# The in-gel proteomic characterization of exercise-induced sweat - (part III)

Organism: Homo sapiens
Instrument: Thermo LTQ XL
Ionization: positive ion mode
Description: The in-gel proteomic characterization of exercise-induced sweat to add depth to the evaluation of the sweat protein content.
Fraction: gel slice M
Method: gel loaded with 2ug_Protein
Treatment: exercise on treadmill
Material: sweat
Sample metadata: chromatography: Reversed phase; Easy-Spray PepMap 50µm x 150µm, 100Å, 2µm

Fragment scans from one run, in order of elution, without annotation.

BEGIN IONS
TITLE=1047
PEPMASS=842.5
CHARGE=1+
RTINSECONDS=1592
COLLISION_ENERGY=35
436.2 43
513.4 33
535.3 18
772.4 83
773.2 15
798.5 55
819.8 20
824.1 25
824.8 100
832.8 19
END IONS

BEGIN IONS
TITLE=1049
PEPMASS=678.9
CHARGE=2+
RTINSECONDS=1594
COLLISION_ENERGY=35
230.1 23
329.3 28
428.3 19
499.3 25
661.4 19
858.6 100
929.5 86
1028.7 85
1127.6 74
1210.6 18
END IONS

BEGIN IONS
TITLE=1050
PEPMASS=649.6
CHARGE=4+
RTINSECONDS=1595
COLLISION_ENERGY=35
464.2 12
593.1 9
627.7 4
631.3 4
632.2 6
640.2 5
784.4 5
790.4 100
849.8 8
1018.8 4
END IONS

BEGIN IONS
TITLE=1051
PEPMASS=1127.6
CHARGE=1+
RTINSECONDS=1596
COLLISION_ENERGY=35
833.5 35
850.5 51
851.5 36
858.6 42
929.7 71
946.6 35
963.5 48
964.5 40
1109.7 100
1110.7 61
END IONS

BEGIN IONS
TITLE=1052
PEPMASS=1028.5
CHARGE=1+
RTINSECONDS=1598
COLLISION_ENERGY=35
734.4 68
751.5 60
752.4 53
847.5 67
858.6 60
864.5 72
865.6 50
882.4 35
1010.6 100
1011.6 53
END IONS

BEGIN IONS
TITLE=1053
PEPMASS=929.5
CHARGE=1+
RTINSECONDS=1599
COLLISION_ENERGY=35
625.4 38
635.2 100
652.4 60
653.3 41
738.4 31
748.4 62
765.5 68
766.5 55
783.5 37
911.5 64
END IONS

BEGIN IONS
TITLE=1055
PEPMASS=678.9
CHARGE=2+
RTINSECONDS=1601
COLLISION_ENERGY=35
230.1 24
329.2 30
428.2 19
499.3 28
661.3 18
858.6 100
929.6 91
1028.7 86
1127.6 73
1210.6 19
END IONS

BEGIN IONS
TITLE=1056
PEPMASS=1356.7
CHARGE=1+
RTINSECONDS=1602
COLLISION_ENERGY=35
858.6 45
929.6 53
1028.8 29
1079.8 23
1192.6 26
1210.6 22
1294.7 18
1312.8 42
1338.8 100
1339.9 53
END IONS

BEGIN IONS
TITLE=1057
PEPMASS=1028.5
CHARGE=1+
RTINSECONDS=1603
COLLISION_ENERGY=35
635.2 46
734.4 77
751.5 66
752.5 56
847.5 81
858.5 75
864.5 86
865.6 65
1010.7 100
1011.7 72
END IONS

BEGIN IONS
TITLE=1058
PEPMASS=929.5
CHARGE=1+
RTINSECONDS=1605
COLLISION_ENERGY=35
423.3 29
625.3 37
635.2 100
652.5 61
653.4 32
748.4 70
765.4 70
766.4 54
783.4 32
911.6 58
END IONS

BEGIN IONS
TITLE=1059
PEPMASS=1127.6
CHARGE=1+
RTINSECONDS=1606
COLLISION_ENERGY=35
833.6 33
850.5 49
851.6 34
858.5 42
929.6 100
946.5 32
963.6 40
964.6 31
1109.8 93
1110.8 62
END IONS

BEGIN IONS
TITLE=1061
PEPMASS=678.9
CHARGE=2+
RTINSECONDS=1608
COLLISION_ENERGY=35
230.1 23
329.2 29
428.2 20
499.4 25
661.3 18
858.5 100
929.6 88
1028.6 79
1127.7 75
1210.7 18
END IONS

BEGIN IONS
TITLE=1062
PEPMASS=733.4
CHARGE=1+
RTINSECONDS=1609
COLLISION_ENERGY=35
244.2 58
245.2 29
262.1 60
357.4 20
359.1 25
377.2 100
462.2 20
490.2 34
715.5 25
716.5 77
END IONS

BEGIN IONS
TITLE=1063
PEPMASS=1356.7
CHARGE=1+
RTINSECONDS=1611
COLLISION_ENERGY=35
700.4 19
858.5 34
929.5 52
1028.8 26
1079.7 23
1127.6 27
1192.6 32
1312.8 50
1338.8 100
1339.8 43
END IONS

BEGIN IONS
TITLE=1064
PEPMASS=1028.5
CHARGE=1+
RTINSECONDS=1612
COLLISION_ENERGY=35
734.4 51
751.4 49
752.5 42
847.5 57
858.6 58
864.5 62
865.5 34
882.4 32
1010.6 100
1011.6 48
END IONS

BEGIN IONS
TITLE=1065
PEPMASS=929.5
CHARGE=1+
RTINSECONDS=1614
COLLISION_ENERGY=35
625.3 48
635.3 100
652.4 63
653.4 39
748.5 83
765.4 73
766.5 63
783.4 40
911.6 81
912.6 35
END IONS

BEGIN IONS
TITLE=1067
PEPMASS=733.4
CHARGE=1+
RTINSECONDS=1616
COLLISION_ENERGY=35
244.2 55
245.2 28
262.1 52
357.3 20
359.2 22
377.3 100
472.3 16
490.3 28
715.5 20
716.5 72
END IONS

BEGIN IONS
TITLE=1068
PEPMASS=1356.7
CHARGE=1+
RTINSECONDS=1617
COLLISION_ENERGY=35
858.5 61
916.5 35
929.6 77
1028.8 32
1175.8 33
1192.7 38
1312.8 60
1338.3 30
1338.9 100
1339.8 68
END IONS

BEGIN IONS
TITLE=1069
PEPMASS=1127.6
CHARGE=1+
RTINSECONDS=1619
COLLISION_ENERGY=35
833.4 48
850.6 48
858.6 36
864.5 40
929.6 100
946.6 32
963.5 50
981.4 36
1109.8 90
1110.7 49
END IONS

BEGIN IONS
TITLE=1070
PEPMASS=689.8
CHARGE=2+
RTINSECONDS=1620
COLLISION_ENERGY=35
668.0 100
671.2 25
672.3 67
880.5 37
951.6 53
1050.7 59
1119.7 52
1149.8 54
1232.7 69
1233.8 37
END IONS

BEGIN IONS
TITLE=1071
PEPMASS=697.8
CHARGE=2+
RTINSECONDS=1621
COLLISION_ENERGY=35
577.6 14
610.8 19
611.8 30
625.1 40
634.1 100
667.1 34
676.0 81
679.3 12
680.3 21
689.1 73
END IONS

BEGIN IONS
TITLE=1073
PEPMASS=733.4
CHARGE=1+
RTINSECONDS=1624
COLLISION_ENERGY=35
244.2 45
245.2 28
262.1 51
357.2 17
359.2 21
377.1 100
462.3 13
490.2 31
715.4 20
716.5 67
END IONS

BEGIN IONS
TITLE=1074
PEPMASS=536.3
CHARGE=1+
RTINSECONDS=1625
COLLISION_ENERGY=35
243.3 8
249.2 7
260.1 100
276.6 9
277.2 44
345.2 12
389.6 11
390.2 50
423.4 7
518.3 16
END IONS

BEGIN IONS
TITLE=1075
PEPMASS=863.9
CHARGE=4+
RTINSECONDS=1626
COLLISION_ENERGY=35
513.4 11
794.0 14
794.8 100
883.4 9
884.0 12
888.7 7
936.4 10
951.0 7
960.3 10
1059.3 16
END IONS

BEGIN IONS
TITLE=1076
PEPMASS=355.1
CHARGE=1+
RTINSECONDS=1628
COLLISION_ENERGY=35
267.0 100
269.1 2
284.9 18
336.3 4
337.1 9
339.1 4
END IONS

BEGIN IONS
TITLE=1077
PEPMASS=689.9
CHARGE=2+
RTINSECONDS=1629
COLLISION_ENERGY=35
668.2 100
671.3 61
672.3 93
681.1 55
880.6 47
951.6 60
1050.6 60
1119.7 57
1149.8 63
1232.7 98
END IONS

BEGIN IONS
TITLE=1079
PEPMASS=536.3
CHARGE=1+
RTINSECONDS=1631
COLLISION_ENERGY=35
243.2 7
249.0 7
260.2 100
276.6 5
277.2 47
345.3 8
390.2 52
423.3 4
518.2 16
519.2 9
END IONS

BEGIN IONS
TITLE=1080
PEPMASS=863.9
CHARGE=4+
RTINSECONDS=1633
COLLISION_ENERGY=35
513.5 14
793.5 40
794.7 100
846.5 7
883.9 17
907.4 8
927.0 9
936.5 14
960.2 12
1059.1 10
END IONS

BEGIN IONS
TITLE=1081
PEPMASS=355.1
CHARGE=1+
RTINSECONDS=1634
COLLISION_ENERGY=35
267.0 100
269.1 2
284.9 15
336.4 4
337.1 8
339.1 5
END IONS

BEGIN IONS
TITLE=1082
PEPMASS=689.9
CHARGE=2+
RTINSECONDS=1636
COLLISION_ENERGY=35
668.1 100
672.2 66
680.1 35
681.2 55
880.7 38
951.7 43
1050.6 56
1119.6 40
1149.7 49
1232.7 63
END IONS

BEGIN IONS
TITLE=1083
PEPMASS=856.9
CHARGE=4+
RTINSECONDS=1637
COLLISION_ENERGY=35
513.4 9
787.8 100
839.2 8
874.6 21
879.3 6
898.5 9
927.5 13
950.8 13
974.3 8
1049.8 9
END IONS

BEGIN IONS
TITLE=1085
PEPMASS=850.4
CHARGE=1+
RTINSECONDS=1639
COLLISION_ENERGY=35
590.2 33
622.3 21
684.3 18
701.3 79
702.3 49
719.3 100
814.5 14
815.4 18
832.5 43
833.5 39
END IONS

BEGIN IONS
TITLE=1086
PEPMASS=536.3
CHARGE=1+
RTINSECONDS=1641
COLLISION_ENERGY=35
243.2 6
249.1 10
260.2 100
277.0 47
345.2 9
390.0 59
501.4 5
518.2 17
519.2 6
526.5 5
END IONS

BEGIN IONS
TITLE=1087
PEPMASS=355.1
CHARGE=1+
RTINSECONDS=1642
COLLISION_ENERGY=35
267.0 100
285.0 15
336.4 5
337.1 8
338.3 2
339.2 3
END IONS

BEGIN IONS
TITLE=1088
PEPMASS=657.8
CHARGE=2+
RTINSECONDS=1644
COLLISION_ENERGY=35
416.4 23
560.4 23
611.2 26
621.1 29
639.2 100
640.2 56
648.9 38
758.5 29
1002.6 36
1101.8 30
END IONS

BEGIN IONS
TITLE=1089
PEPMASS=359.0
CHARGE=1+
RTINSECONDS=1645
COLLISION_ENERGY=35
187.0 6
268.1 6
269.1 12
270.0 16
271.0 8
273.1 8
327.1 7
340.4 25
341.1 100
350.2 7
END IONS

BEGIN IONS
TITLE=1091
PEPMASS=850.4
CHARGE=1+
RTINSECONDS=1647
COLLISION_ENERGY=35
590.2 30
622.3 18
684.3 18
701.3 73
702.3 48
719.2 100
814.4 11
815.4 17
832.5 41
833.4 36
END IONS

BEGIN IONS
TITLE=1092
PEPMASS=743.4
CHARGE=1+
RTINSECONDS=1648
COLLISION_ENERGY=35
255.3 17
272.3 14
320.2 18
337.1 14
436.1 12
699.6 52
713.4 13
724.5 13
725.5 100
726.6 20
END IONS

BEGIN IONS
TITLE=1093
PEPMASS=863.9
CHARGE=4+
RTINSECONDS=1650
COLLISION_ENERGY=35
513.4 9
790.1 7
794.2 16
794.9 100
884.0 18
927.2 7
936.7 11
960.4 13
984.0 6
1059.3 12
END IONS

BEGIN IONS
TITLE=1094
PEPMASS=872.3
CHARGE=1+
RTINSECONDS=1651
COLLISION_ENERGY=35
644.4 20
741.4 14
757.4 100
758.9 10
759.5 45
781.6 10
802.2 21
853.9 23
854.7 20
855.5 24
END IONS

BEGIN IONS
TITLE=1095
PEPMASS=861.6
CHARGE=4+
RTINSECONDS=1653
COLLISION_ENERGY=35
513.4 11
791.8 29
792.6 100
880.9 21
885.6 9
904.5 11
933.8 16
957.3 17
980.8 9
1056.2 13
END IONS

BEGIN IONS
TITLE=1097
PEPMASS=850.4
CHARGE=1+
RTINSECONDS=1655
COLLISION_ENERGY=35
590.3 35
622.4 20
684.3 15
701.4 81
702.4 48
719.4 100
814.4 15
815.4 20
832.5 48
833.4 39
END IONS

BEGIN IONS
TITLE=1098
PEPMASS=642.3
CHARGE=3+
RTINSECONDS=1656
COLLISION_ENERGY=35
400.3 4
599.5 34
600.5 6
606.6 18
623.4 4
624.3 8
625.2 5
664.1 100
776.8 9
826.2 5
END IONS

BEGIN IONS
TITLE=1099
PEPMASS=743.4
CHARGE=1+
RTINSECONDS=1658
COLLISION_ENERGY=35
255.2 18
320.2 21
337.2 18
436.3 13
454.4 13
699.5 60
713.4 14
725.0 57
725.7 100
726.6 12
END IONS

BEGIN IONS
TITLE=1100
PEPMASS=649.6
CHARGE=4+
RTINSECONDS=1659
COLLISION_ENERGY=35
593.2 8
631.0 5
631.6 3
632.3 3
640.1 3
784.7 6
790.6 100
791.5 3
850.3 2
1072.9 2
END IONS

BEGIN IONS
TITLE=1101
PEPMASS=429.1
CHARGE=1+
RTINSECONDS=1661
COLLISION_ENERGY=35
318.8 6
329.2 11
341.1 100
358.2 7
358.9 8
393.3 3
400.2 9
410.2 19
411.1 17
420.1 6
END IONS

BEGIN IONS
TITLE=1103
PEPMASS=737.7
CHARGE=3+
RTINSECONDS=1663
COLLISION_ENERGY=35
507.0 39
603.4 24
660.5 100
705.5 29
723.1 36
767.7 46
776.6 59
802.5 34
1012.6 35
1033.3 39
END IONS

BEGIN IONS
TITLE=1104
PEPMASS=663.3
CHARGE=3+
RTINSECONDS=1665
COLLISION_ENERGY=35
547.3 56
606.9 74
625.9 51
703.1 54
732.6 52
752.7 57
788.2 100
843.3 55
845.5 99
846.1 71
END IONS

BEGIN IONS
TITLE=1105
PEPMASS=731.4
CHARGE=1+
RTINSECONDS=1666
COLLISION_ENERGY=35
244.3 47
262.0 54
304.1 31
377.1 100
490.2 37
547.4 29
680.4 41
714.6 48
715.5 90
716.4 86
END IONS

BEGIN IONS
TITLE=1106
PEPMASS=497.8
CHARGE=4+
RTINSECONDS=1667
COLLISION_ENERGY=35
278.7 26
366.8 26
459.9 83
479.1 37
480.2 24
515.5 30
524.5 100
626.0 32
638.6 75
702.9 39
END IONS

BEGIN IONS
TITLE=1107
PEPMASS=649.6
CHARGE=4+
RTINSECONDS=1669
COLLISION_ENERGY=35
593.2 7
608.3 3
625.3 3
628.4 3
631.1 8
632.3 5
640.1 5
784.9 3
790.6 100
1072.6 2
END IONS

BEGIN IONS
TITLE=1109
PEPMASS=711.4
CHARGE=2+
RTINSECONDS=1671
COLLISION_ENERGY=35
451.3 16
568.5 14
586.3 16
676.5 86
693.3 15
836.6 100
965.6 27
1066.7 36
1195.7 30
1247.6 14
END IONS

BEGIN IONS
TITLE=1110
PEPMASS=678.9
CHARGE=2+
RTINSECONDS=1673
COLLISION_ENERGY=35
230.1 24
329.2 32
428.3 20
499.3 32
661.0 33
858.6 100
929.5 93
1028.6 88
1127.6 83
1210.7 25
END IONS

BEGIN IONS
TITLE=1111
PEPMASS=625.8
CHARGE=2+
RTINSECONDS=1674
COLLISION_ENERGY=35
522.0 94
531.3 19
578.6 31
607.2 32
608.2 20
613.3 26
710.8 100
735.5 81
795.4 19
834.6 24
END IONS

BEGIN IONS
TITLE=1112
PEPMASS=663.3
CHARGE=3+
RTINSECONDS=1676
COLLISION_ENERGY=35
304.2 21
547.3 26
581.1 27
606.9 43
625.9 42
645.1 33
732.6 21
752.8 31
788.0 28
845.8 100
END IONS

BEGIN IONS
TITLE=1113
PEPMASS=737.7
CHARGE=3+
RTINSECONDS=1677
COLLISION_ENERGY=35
660.4 100
719.0 33
719.7 63
720.5 56
723.1 33
767.6 37
776.6 65
802.4 37
1012.5 53
1033.3 38
END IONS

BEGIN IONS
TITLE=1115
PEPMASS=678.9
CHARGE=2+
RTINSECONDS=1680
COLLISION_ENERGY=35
230.1 26
329.1 28
428.3 19
499.3 29
661.3 27
858.7 91
929.5 100
1028.6 88
1127.7 72
1210.6 20
END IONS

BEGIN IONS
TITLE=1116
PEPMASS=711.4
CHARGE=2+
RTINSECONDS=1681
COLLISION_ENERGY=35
666.6 28
676.5 92
688.4 27
692.6 26
693.5 39
702.5 29
836.5 100
965.6 34
1066.6 61
1195.6 35
END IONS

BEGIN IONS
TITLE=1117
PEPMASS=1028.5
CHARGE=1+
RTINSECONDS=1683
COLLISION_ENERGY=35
561.3 42
734.4 77
751.4 48
847.4 43
858.5 43
864.5 66
865.6 40
1010.1 57
1010.8 100
1011.7 59
END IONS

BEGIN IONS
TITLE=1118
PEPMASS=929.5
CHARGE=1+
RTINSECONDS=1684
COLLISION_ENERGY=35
423.3 25
625.3 27
635.4 54
652.5 28
653.4 32
748.5 50
765.5 37
766.6 27
783.5 27
911.5 100
END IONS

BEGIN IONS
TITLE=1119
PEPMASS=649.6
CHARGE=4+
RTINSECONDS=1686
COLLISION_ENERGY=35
592.7 3
593.4 8
628.5 3
631.1 8
632.0 7
634.6 2
640.1 2
784.5 5
790.6 100
1072.8 3
END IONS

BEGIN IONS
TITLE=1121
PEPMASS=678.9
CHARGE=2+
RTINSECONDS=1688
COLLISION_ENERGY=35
230.0 23
329.1 26
428.2 21
499.4 23
661.3 26
858.7 100
929.6 91
1028.6 79
1127.7 75
1210.6 18
END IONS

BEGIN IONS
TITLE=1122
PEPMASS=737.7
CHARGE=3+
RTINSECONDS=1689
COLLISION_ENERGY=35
587.0 25
660.5 100
705.6 31
719.3 46
720.3 33
758.5 25
767.6 35
776.7 47
802.6 38
1012.6 27
END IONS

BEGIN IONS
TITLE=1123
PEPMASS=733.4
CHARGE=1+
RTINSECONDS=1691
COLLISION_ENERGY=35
244.2 54
245.1 29
262.1 50
357.3 17
359.1 21
377.1 100
462.2 16
490.4 23
715.1 69
716.4 73
END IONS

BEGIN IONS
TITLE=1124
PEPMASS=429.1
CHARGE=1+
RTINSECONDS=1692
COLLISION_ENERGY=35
319.0 5
329.1 8
330.1 2
341.0 100
357.9 4
358.7 8
400.2 5
410.2 12
411.1 13
420.0 4
END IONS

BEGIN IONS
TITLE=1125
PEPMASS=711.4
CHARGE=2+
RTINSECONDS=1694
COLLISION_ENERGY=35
521.9 31
676.7 77
688.7 47
689.8 33
693.2 57
701.7 34
836.5 100
965.5 32
1066.6 48
1195.6 28
END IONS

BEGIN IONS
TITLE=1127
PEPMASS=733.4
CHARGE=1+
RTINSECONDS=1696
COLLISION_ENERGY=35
244.2 49
245.2 23
262.1 44
357.3 23
359.2 17
377.2 100
490.2 33
714.3 20
715.4 63
716.5 71
END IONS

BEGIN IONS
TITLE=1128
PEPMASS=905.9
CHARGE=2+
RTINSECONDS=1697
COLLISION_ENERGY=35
631.5 66
706.5 16
775.5 21
793.5 48
879.0 16
887.4 42
888.1 100
1000.5 29
1144.6 28
1162.6 25
END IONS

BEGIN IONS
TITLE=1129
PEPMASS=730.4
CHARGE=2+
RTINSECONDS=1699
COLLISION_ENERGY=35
414.4 28
645.6 31
674.2 25
708.6 27
712.4 84
713.4 34
876.5 35
975.6 34
1046.6 70
1161.6 100
END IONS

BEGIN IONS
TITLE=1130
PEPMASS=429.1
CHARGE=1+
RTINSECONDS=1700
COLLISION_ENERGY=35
319.0 4
329.2 6
341.1 100
358.6 13
400.2 5
409.3 2
410.2 11
411.1 13
412.1 3
419.9 2
END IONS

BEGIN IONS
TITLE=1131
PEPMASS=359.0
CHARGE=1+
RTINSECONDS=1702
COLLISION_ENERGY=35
268.0 7
269.0 11
270.0 18
314.9 5
327.2 7
331.1 5
336.7 6
340.2 14
341.1 100
342.0 10
END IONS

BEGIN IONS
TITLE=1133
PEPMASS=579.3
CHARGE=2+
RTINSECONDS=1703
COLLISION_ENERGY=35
227.1 7
244.1 42
457.9 6
533.9 6
561.3 15
562.1 9
570.5 31
571.1 20
914.6 100
915.6 25
END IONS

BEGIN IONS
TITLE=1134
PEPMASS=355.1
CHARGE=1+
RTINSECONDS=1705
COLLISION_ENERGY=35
267.0 100
269.1 2
284.9 18
336.4 3
337.1 8
339.1 5
END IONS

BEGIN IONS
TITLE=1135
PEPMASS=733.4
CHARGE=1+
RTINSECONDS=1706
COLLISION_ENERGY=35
244.2 55
245.2 36
262.1 65
359.2 29
376.6 20
377.2 100
490.4 26
714.7 45
715.7 74
716.6 85
END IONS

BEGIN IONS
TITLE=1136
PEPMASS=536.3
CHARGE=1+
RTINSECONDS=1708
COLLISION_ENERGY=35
243.1 8
249.2 9
260.2 100
277.1 51
345.1 14
390.2 54
515.8 8
517.6 9
518.2 41
519.2 12
END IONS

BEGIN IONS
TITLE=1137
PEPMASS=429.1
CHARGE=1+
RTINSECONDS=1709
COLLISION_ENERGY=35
209.0 2
319.0 6
329.1 8
341.0 100
358.6 14
385.2 2
400.2 7
410.2 11
411.1 15
412.3 3
END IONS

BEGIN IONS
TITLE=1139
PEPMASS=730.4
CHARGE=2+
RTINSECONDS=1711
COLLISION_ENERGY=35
584.5 64
632.5 48
645.6 74
674.1 39
713.4 32
876.5 100
975.7 67
1046.6 70
1161.7 83
1256.7 36
END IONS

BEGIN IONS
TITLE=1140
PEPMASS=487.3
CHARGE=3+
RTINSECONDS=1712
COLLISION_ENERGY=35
278.8 54
390.2 50
414.8 50
457.3 29
471.5 36
519.3 100
584.4 47
632.5 28
674.0 34
747.5 57
END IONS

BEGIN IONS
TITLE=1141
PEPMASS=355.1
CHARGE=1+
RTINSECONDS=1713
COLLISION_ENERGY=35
240.2 3
267.0 100
285.0 19
314.2 6
326.2 4
327.2 3
336.4 5
337.2 26
338.2 5
339.1 3
END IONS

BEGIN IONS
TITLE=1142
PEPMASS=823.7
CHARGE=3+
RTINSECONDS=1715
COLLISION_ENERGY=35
660.5 31
731.3 34
765.5 18
774.7 100
775.6 21
802.7 21
805.4 33
806.2 73
905.6 41
1012.7 38
END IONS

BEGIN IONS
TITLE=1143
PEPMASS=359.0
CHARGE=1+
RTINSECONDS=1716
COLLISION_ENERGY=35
201.1 54
229.1 100
230.2 9
245.0 31
270.0 8
312.1 9
330.0 18
339.6 9
340.2 46
341.1 45
END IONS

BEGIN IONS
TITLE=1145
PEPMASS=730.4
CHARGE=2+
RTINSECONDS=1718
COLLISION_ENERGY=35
414.3 29
584.4 44
632.6 46
645.6 81
674.1 39
876.6 100
975.6 58
1046.6 65
1161.7 80
1256.7 36
END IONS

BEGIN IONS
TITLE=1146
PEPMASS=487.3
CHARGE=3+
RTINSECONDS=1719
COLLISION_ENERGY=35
278.7 44
390.3 55
414.9 57
457.5 35
471.4 37
519.3 100
584.4 52
632.5 30
674.1 42
747.5 63
END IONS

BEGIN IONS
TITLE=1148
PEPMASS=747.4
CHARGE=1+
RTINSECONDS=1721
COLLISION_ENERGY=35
303.3 20
390.2 65
397.1 20
427.2 49
445.2 19
519.4 21
526.2 55
632.4 100
729.6 65
730.6 48
END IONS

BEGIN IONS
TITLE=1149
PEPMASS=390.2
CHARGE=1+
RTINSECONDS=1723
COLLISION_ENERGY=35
129.0 24
147.1 8
186.1 38
187.1 10
204.1 100
277.0 5
337.2 18
354.2 8
355.2 7
372.2 14
END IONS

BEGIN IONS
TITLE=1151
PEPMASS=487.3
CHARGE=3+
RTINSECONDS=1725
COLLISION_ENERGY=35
278.7 52
390.2 46
414.8 41
457.4 32
471.5 43
519.3 100
584.4 49
632.4 27
674.1 41
747.5 60
END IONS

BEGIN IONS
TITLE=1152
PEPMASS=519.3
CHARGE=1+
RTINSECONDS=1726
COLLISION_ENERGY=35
186.1 4
204.1 6
298.1 3
303.3 7
390.3 8
483.3 11
501.3 100
END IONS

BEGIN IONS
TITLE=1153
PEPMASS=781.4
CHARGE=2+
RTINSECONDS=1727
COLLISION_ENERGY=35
600.2 18
685.3 11
713.2 40
721.4 20
748.8 49
763.4 33
849.5 100
962.6 34
1125.7 14
1288.6 37
END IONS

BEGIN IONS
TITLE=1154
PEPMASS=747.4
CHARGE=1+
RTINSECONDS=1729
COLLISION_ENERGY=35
390.3 72
427.2 65
445.3 19
498.3 27
519.4 30
526.3 39
632.5 100
728.5 22
729.4 92
730.5 68
END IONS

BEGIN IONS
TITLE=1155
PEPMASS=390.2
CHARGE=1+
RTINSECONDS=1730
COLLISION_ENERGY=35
129.1 23
147.1 8
186.1 39
187.1 10
204.1 100
277.2 7
337.2 18
371.5 8
372.2 20
373.1 7
END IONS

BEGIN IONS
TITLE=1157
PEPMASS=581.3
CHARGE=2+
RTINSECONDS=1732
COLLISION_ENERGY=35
243.1 31
342.2 35
519.4 11
563.3 21
564.2 40
620.6 19
733.5 14
820.6 100
919.6 96
1015.5 18
END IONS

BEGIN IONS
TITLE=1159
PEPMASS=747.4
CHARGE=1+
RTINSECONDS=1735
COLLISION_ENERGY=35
303.2 16
390.2 53
427.3 36
445.2 20
526.3 48
632.5 91
697.8 16
711.6 19
729.4 100
730.5 49
END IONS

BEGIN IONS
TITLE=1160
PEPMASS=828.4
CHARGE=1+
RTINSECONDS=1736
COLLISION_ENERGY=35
584.5 15
600.3 19
640.4 24
658.5 23
693.4 15
713.5 23
782.6 18
792.5 40
809.6 32
810.5 100
END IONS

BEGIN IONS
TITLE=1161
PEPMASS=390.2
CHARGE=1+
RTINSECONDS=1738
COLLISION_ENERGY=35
129.1 27
147.1 8
186.0 44
187.0 9
204.1 100
277.2 8
337.2 18
354.2 9
372.1 24
373.2 9
END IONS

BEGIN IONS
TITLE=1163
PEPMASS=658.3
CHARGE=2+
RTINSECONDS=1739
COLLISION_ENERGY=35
299.3 35
428.2 17
537.4 23
638.4 35
639.3 19
640.4 63
801.7 23
888.6 88
1017.8 100
1130.7 42
END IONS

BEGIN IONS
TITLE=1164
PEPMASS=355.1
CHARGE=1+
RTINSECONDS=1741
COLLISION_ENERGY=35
267.0 100
285.0 16
336.5 4
337.1 9
338.1 2
339.0 5
END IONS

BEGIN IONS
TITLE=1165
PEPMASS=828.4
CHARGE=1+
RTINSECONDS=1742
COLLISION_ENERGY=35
525.3 15
584.5 16
600.5 20
640.3 19
658.4 15
713.7 27
791.8 16
792.5 28
809.8 38
810.5 100
END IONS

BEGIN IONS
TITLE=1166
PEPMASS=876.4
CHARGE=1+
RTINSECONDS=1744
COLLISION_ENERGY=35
303.3 4
390.4 12
413.1 6
526.3 6
632.4 33
637.2 4
655.4 7
807.0 7
840.6 4
858.4 100
END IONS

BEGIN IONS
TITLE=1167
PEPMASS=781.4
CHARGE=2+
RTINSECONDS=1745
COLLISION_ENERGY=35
600.3 20
713.3 43
721.4 23
763.4 23
841.6 15
849.5 100
850.5 25
962.6 27
1288.5 15
1289.4 20
END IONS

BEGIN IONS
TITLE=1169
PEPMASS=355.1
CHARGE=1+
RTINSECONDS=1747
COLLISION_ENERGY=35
267.0 100
284.9 16
336.6 5
337.3 8
338.3 2
339.2 4
END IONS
